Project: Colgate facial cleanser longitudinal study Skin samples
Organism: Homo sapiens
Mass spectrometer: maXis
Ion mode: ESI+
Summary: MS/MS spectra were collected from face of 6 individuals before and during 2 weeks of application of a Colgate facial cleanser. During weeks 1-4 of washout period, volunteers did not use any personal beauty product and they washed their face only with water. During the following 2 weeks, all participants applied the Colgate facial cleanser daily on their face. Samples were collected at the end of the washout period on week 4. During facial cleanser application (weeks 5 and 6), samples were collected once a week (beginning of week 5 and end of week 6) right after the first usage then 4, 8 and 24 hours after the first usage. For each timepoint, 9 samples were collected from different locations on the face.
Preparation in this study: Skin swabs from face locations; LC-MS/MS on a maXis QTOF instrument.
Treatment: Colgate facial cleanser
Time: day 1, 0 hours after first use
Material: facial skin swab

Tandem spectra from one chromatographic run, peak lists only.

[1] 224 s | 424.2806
strong (>30%): 147.0402 167.1129 175.1197 177.1280 196.1004 211.1308 267.1268 285.1307 291.0693 327.1021 347.0822 363.1702 365.0838 379.2804 422.2231 422.2673 424.2766
medium (5-30%): 165.0560

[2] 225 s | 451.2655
strong (>30%): 449.2509 451.2636
medium (5-30%): 139.1082 145.1018 161.0695 197.1311 229.0779 245.1413 287.1512 299.0857 335.1755 413.2154 431.2310 433.2320 433.2725 434.2647 435.2839 449.1786

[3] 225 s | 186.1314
strong (>30%): 186.1295
medium (5-30%): 95.0193 97.9704 101.0514 116.9715 149.1006 149.1245 163.1222 164.1161 169.1264 170.0520
weak (<5%): 107.0852

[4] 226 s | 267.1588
strong (>30%): 267.1551
medium (5-30%): 93.0681 120.0813 123.0862 125.0963 139.0739 141.0770 163.1078 165.0975 189.1223 191.0676 206.0922 210.1168 231.1372 233.1472 244.0965 249.1495 250.1512

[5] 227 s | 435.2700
strong (>30%): 435.2705
medium (5-30%): 97.0716 98.0641 103.0421 107.0861 135.0801 167.0713 174.0680 191.1502 193.0840 201.0537 208.1757 209.0807 235.0966 249.1197 416.2398 417.2417 433.2543

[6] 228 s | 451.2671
strong (>30%): 449.2475 451.2670
medium (5-30%): 251.1323 415.2411 449.2137
weak (<5%): 137.0585 139.0496 162.0696 165.1284 167.0935 271.0838 297.1193 320.2599 354.2109 379.2164 392.2210 417.2496 435.1409

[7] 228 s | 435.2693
strong (>30%): 433.2575 435.2750
medium (5-30%): 151.0775 161.0959 175.0728 179.1082 193.0836 213.1212 223.1330 242.1201 285.1154 293.1293 335.2230 399.2181 417.1937 417.2143 420.2241 433.2164

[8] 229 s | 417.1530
strong (>30%): 138.0973 151.0399 163.0763 165.0913 167.0677 181.0471 191.0744 192.0730 203.0666 209.0808 249.1375 367.1203 417.1501
medium (5-30%): 161.1314 162.0671 189.1557 271.0987 373.1433

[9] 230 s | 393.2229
strong (>30%): 393.2218
medium (5-30%): 95.0859 131.0915 134.9866 141.1656 149.0211 167.0772 179.0720 196.1413 207.1464 237.1505 249.1395 334.1717 347.1808 349.2327 373.2422 375.2538 391.2027

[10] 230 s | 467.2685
strong (>30%): 465.2406 467.2730
medium (5-30%): 111.0847 121.0366 135.0800 237.0236 251.1278 256.1086 264.0820 265.1215 267.1572 354.1954 367.2116 402.2774 444.1971 447.2502 449.2564 465.2781

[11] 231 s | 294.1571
strong (>30%): 157.0493 203.0909 209.1185 231.0907 275.2027 277.1289
medium (5-30%): 110.0377 114.1038 115.0371 121.0399 193.0948 193.1561 210.1611 211.1348 217.1172 219.0962 275.1365 292.1590

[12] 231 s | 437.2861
strong (>30%): 437.2876
medium (5-30%): 419.2717 420.2816 435.2385 435.2685
weak (<5%): 139.0460 167.0979 193.0037 195.1244 207.1013 239.1812 253.1621 295.1491 318.1944 327.2143 378.1668 401.2253 421.2726

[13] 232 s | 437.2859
strong (>30%): 437.2862
medium (5-30%): 419.2831 435.2382
weak (<5%): 167.0684 169.1059 179.0445 217.1294 225.0750 233.0839 233.1176 286.1184 296.1550 298.1580 417.2639 418.2205 418.2480 419.1185 420.2659

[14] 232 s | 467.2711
strong (>30%): 465.2427 467.2757
medium (5-30%): 249.0740 251.1251 267.1194 283.1421 345.2188 447.2524 449.2617 451.2886
weak (<5%): 138.0690 139.1143 285.1072 329.1832 358.1475 407.2462 424.2850 450.2737

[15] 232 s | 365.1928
strong (>30%): 167.0721 363.2118 365.1905
medium (5-30%): 97.0640 99.0439 161.0960 165.1257 183.0688 186.0658 197.0656 207.1516 210.8788 257.1055 257.1895 291.2081 300.1653 321.0689 349.2758

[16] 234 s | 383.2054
strong (>30%): 99.0457 381.1886 383.1999
medium (5-30%): 81.0356 105.0744 126.0594 140.0692 145.1067 167.1162 183.0984 184.0782 236.1654 237.1184 238.0935 277.2227 279.1467 320.2245 381.1355

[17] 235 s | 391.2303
strong (>30%): 105.0695 125.0959 161.0570 169.0783 203.1222 217.1426 221.1161 224.1416 227.1382 231.1190 237.0911 246.1400 263.1470 275.1593 311.2187 355.2171 373.2223 389.2083

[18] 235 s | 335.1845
strong (>30%): 167.0699 202.1092 205.0833 311.1955 333.1993 335.1802
medium (5-30%): 123.0437 169.1126 192.0638 226.0579 251.1580 256.2117 263.2001 299.2204 301.1429 318.1994 327.1566 333.2550

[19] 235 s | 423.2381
strong (>30%): 171.1049 185.1093 239.1068 268.1692 270.1757 273.1136 351.2580 358.1905 376.1711 406.2733 421.1922 421.2541
medium (5-30%): 99.0473 114.0686 153.0922 203.1359 255.1597 369.2601

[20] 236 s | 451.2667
strong (>30%): 449.2552 451.2668
medium (5-30%): 103.0380 123.0905 133.0679 156.0777 163.0409 207.1057 221.1534 251.1620 255.1425 284.1275 311.2279 319.1916 335.1722 414.2473 433.2528 449.2084

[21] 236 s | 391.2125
strong (>30%): 391.2080
medium (5-30%): 97.1036 153.0947 156.0793 183.0505 193.0569 217.1382 227.1340 231.1261 235.1337 261.2259 359.1401 373.2150 373.2725 374.2065 374.2447 389.1941 389.2852

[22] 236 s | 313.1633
strong (>30%): 108.0899 123.0768 145.0995 148.0849 149.0616 193.1572 198.1386 238.1051 272.0938 277.1822 277.2166 279.1867 283.0949
medium (5-30%): 109.0676 255.1479 291.0546 295.0877 296.1616

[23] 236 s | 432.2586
strong (>30%): 125.0970 155.1090 156.0990 163.1089 165.1297 170.1194 173.1149 180.0853 181.1060 186.0794 245.1421 293.2078 369.1328 403.1363 414.2401 415.2232 415.2608 417.2601

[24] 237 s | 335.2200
strong (>30%): 106.0469 335.2195
medium (5-30%): 117.0747 123.0450 125.0970 198.1357 210.0798 217.1288 235.1767 263.0938 263.1732 270.1522 271.1694 290.1855 295.1140 301.1397 319.2095 333.1228

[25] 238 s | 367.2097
strong (>30%): 365.1343 367.2069
medium (5-30%): 91.0540 185.1310 189.0539 209.1132 254.1981 277.2224 279.1577 291.1574 295.2357 330.1579 348.1984 349.2008 351.2585 358.1933 365.2048 365.2355

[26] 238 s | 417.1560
strong (>30%): 111.0789 115.0392 157.1026 161.0942 163.1099 167.0678 169.1220 181.0479 185.1195 188.0680 191.0710 227.1332 233.1572 263.0864 317.1047 337.2044 363.2571 415.2469

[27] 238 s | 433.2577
strong (>30%): 189.0918 214.1370 293.2079 311.2221 397.2379 414.2394 415.2158 415.2595 433.2585
medium (5-30%): 91.0558 99.0426 133.0237 207.0673 235.1313 259.1336 265.0134 343.2592 416.2693

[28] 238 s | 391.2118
strong (>30%): 389.1907 391.2094
medium (5-30%): 99.0832 119.0895 121.0684 143.0438 165.1256 168.0797 231.1395 272.1290 291.1993 333.1677 355.2788 359.1542 359.2437 371.7221 372.2838 375.2410

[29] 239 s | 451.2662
strong (>30%): 451.2644
medium (5-30%): 165.1246 251.1616 271.1567 311.2212 335.1801 394.2305 431.2341 433.2608 434.2924 449.2496
weak (<5%): 191.0770 234.1147 261.1632 263.1163 289.1605 411.2172 435.2215

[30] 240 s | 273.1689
strong (>30%): 91.0584 97.1014 125.0936 152.0592 159.0781 159.1227 171.0991 191.1177 192.1416 209.0542 212.0838 239.2081 241.0934 259.0819 271.1005
medium (5-30%): 153.0880 189.1192 217.1448

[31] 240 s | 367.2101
strong (>30%): 367.2090
medium (5-30%): 104.1073 169.1218 202.0572 210.1629 211.1444 227.1242 229.1518 253.1459 264.1923 298.2103 322.1679 349.2448 349.2700 351.2471 365.1279 365.1673 365.1893

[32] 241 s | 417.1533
strong (>30%): 141.0844 143.1098 181.0513 183.1107 191.0728 197.1315 223.1388 225.1500 237.0673 247.1756 253.1467 259.1538 263.0883 283.1773 285.1871 381.2355 401.2592 415.1726

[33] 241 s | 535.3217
strong (>30%): 517.3044 533.3058 535.3248
medium (5-30%): 127.0817 177.0895 188.0694 189.0968 215.0734 218.9931 224.1641 296.0821 335.1826 355.1284 419.2404 426.2147 477.2837 497.3367 517.3488

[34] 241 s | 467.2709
strong (>30%): 467.2715
medium (5-30%): 121.0393 251.1272 309.1677 449.2653 465.2755
weak (<5%): 120.0906 123.0475 165.0925 181.1055 245.1396 261.1077 265.1396 275.2144 293.1377 365.1968 447.2483 450.2635

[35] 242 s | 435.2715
strong (>30%): 435.2685
medium (5-30%): 99.0830 183.0955 291.1987 415.2394 433.2207
weak (<5%): 100.0499 108.0854 114.1018 156.0839 193.0872 230.1089 237.0772 285.1773 343.1838 399.1997 417.2726 419.2983

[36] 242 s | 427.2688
strong (>30%): 427.2648
medium (5-30%): 93.0714 100.0768 109.0622 135.0847 141.0892 143.1073 191.1442 209.0987 220.1257 261.0726 269.0352 297.2374 373.1897 373.2393 391.2372 393.2356 425.2221

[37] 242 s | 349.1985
strong (>30%): 349.1956
medium (5-30%): 127.1105 131.0874 167.0746 189.0880 193.1273 203.1442 206.1330 223.1296 267.1678 289.1846 290.1704 294.2180 301.1639 331.1974 333.2484 347.1496 347.1904

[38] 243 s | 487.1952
strong (>30%): 261.1166 325.1481 326.1486
medium (5-30%): 126.0986 134.0339 139.1119 195.0739 226.1154 245.0890 255.0836 356.1434 397.2701 424.1329 434.2989 451.2663 468.2363 470.2381 485.2329

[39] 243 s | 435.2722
strong (>30%): 435.2743
medium (5-30%): 227.1288 231.1185 245.1357 261.1079 401.2222
weak (<5%): 119.0520 157.0893 167.0722 181.0389 183.0731 193.0832 211.1317 213.1146 321.1634 415.2373 433.2177 433.2580

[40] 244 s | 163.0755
strong (>30%): 105.0332 163.0772
medium (5-30%): 91.0557 108.0855

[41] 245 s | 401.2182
strong (>30%): 245.1429 401.2136
medium (5-30%): 125.0953 137.1035 139.0788 140.1081 151.1086 171.1029 176.0558 176.1032 213.1143 237.1089 253.1847 301.1851 357.1774 383.1949 384.1595 385.2390

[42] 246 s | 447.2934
strong (>30%): 447.2886
medium (5-30%): 113.0719 127.1111 132.1078 151.0734 156.0797 162.0667 201.1254 229.1241 253.1840 265.1118 311.2419 383.0615 393.2617 394.2704 411.2667 413.2272 429.2725

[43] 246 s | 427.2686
strong (>30%): 99.0484 117.0920 121.0973 125.0948 155.1055 167.1087 177.0495 184.0749 190.1178 191.1073 217.1415 233.1796 234.1237 239.1208 245.1546 255.1851 416.1384 425.2443

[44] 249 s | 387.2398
strong (>30%): 98.0698 109.1046 123.0870 189.1147 191.0723 239.0692 245.0695 296.1212 327.1196 387.2354
medium (5-30%): 97.1077 131.0898 180.1399 201.0504 227.1784 230.1512 367.2327 369.2600

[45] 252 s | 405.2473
strong (>30%): 84.0798 119.0899 137.0646 143.1127 157.1211 245.1357 246.1887 253.1418 329.1016 369.2112 385.2153 387.2392 389.2640 403.1473 403.2116
medium (5-30%): 199.1170 323.1001 351.2547

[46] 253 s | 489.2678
strong (>30%): 161.0633 173.1027 181.0848 209.1193 216.1134 227.1300 261.1220 265.1481 283.1566 291.1883 387.2583 427.2873 441.3252 453.2542 473.2390 486.2337 487.2469 487.2709

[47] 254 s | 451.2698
strong (>30%): 449.2522
medium (5-30%): 167.1087 179.0666 199.1527 201.1349 223.1379 233.1226 237.1509 249.1468 251.1282 285.1722 289.1730 303.2328 305.1100 350.1722 361.2751 433.2854 435.2673

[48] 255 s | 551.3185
strong (>30%): 184.0728 549.3068 549.3605 551.3222
medium (5-30%): 139.0473 177.0697 188.0642 225.1600 261.1817 265.1338 270.1136 293.1756 298.0941 309.1617 311.1685 335.1975 364.2409 535.3077

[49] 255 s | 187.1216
strong (>30%): 187.1221
medium (5-30%): 99.0800 124.0847 161.1016 163.1134 164.1197 165.1114 169.1550 170.1564 181.1311

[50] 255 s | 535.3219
strong (>30%): 535.3194
medium (5-30%): 113.0994 131.0538 163.0775 211.0744 235.1363 273.1483 301.2289 377.2365 391.1886 419.2317 419.2563 421.2704 461.2500 517.2567 532.2520 533.2632 533.3218

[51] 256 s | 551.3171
strong (>30%): 184.0703 549.3084 551.3141
medium (5-30%): 109.0669 122.0711 149.1318 153.0901 195.1026 249.1423 252.1221 252.1808 267.1679 295.1436 309.1765 327.1060 335.1798 476.1671 548.3114

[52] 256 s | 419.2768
strong (>30%): 167.0736 181.0497 401.2747 419.2753
medium (5-30%): 93.0720 151.0746 173.0644 181.0941 191.0710 196.0710 209.0751 210.0834 213.1132 228.1306 267.1061 273.1003 349.1748 417.2720

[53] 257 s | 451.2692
strong (>30%): 227.1301 245.1385 415.2350 449.2532 451.2687
medium (5-30%): 125.0959 171.1015 189.1104 217.1448 233.0835 243.1479 246.1396 265.1379 397.2245 416.2336 433.2545 449.1998
weak (<5%): 289.1454

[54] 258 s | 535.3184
strong (>30%): 533.3047 535.3240
medium (5-30%): 125.0985 139.0471 167.0695 173.1171 175.1195 177.1002 193.1146 194.0881 197.1255 293.1459 310.0789 319.0975 331.0841 419.2355 420.2788 517.3035

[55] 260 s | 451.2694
strong (>30%): 449.2565 451.2653
medium (5-30%): 121.0408 184.0703 193.1194 227.1266 245.1366 277.1778 279.1548 307.1548 309.1680 334.1738 335.1864 366.2171 393.2180 415.2330 416.2430 433.2549

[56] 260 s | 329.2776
strong (>30%): 226.2152
medium (5-30%): 127.1186 136.1155 147.1194 163.1116 165.1325 183.0878 207.1202 213.1119 213.1494 227.2166 256.1821 265.0888 267.1101 271.0855 293.1359 300.7260 327.1886

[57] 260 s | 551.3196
strong (>30%): 335.1871 549.3004 549.3741 551.3162
medium (5-30%): 179.1040 191.0742 233.1148 235.0877 243.1697 273.1129 282.1807 337.1080 345.2149 365.1953 393.2472 435.2285 533.3113 549.3514

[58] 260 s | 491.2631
strong (>30%): 125.0970 137.0665 245.1313 335.1774 489.2514 491.2687
medium (5-30%): 106.0417 142.1293 192.0720 197.1293 209.1561 229.1295 291.1649 292.1924 374.0997 375.1784 452.1208 489.2947

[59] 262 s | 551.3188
strong (>30%): 549.3099 551.3187
medium (5-30%): 133.0898 167.0731 207.1369 239.1168 247.1689 271.1765 273.1570 285.1233 293.1392 293.1795 317.0798 317.1647 333.1762 349.1949 351.1796 355.1397

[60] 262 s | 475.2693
strong (>30%): 473.2657 475.2682
medium (5-30%): 99.0418 99.0860 139.1093 141.0221 161.0987 167.0730 173.1036 183.1009 188.0831 231.1742 245.1396 259.1170 267.1597 278.2374 409.1296 457.2428
